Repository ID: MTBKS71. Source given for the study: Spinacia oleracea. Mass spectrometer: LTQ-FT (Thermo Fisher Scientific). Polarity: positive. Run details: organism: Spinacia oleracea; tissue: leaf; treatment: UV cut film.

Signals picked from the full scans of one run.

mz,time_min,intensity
1120.733,24.30,1.2e4
469.354,24.30,1.1e4
519.208,24.30,7.7e3
540.948,24.33,2.8e4
614.270,24.33,1.4e4
1139.657,24.33,1.1e4
552.844,24.33,1.1e4
502.586,24.33,9.8e3
425.269,24.33,9.3e3
309.998,24.33,9.2e3
368.564,24.33,9.0e3
789.776,24.33,7.8e3
308.001,24.36,1.2e4
509.093,24.39,2.7e4
693.278,24.39,2.6e4
667.225,24.39,1.4e4
825.392,24.39,1.0e4
425.254,24.39,1.0e4
381.036,24.39,9.6e3
1263.494,24.39,9.5e3
987.445,24.39,8.5e3
788.277,24.42,2.3e4
812.420,24.42,8.8e3
266.233,24.42,8.7e3
1015.348,24.45,1.2e4
811.449,24.45,9.8e3
366.176,24.48,1.5e4
308.001,24.48,1.0e4
460.690,24.48,9.7e3
653.970,24.48,9.2e3
382.030,24.48,8.0e3
691.023,24.51,2.1e4
614.244,24.51,2.1e4
552.822,24.51,1.8e4
394.873,24.51,1.5e4
425.247,24.51,1.4e4
921.355,24.51,1.3e4
502.566,24.51,1.3e4
980.953,24.51,1.2e4
368.549,24.51,9.6e3
765.989,24.51,8.1e3
331.139,24.51,7.9e3
677.136,24.54,2.8e4
1148.984,24.54,2.0e4
789.735,24.54,1.6e4
653.636,24.54,1.6e4
815.278,24.54,1.3e4
1285.413,24.54,7.9e3
1015.202,24.58,2.3e4
1370.295,24.58,1.3e4
688.182,24.58,1.1e4
339.071,24.58,9.7e3
475.044,24.58,8.2e3
236.184,24.61,2.0e4
979.274,24.61,1.1e4
1148.482,24.64,2.0e4
653.301,24.64,1.7e4
309.998,24.64,1.2e4
719.105,24.64,8.1e3
947.346,24.68,3.0e4
1323.590,24.68,1.6e4
823.173,24.68,1.4e4
485.108,24.68,1.4e4
789.724,24.68,1.4e4
460.682,24.68,1.3e4
502.558,24.68,1.2e4
731.055,24.68,1.1e4
552.810,24.71,1.3e4
394.867,24.71,1.0e4
544.203,24.71,8.9e3
1149.985,24.71,8.9e3
789.741,24.74,1.3e4
1036.498,24.74,9.8e3
960.429,24.80,2.2e4
480.717,24.80,1.7e4
888.258,24.80,1.5e4
607.203,24.80,1.2e4
597.240,24.83,1.9e4
611.365,24.83,1.3e4
1139.656,24.83,1.3e4
541.282,24.83,1.0e4
1120.732,24.83,9.2e3
755.335,24.86,1.3e4
691.074,24.86,1.3e4
614.290,24.86,1.3e4
308.001,24.86,1.1e4
469.354,24.86,8.6e3
612.210,24.89,7.5e3
1075.534,24.92,3.0e4
1092.563,24.92,2.2e4
649.396,24.92,2.1e4
825.392,24.95,1.0e4
551.854,24.98,8.4e3
189.017,24.98,7.6e3
425.270,25.01,2.4e4
1071.463,25.01,1.6e4
345.532,25.01,1.2e4
789.771,25.03,3.0e4
394.893,25.03,2.6e4
502.589,25.03,2.3e4
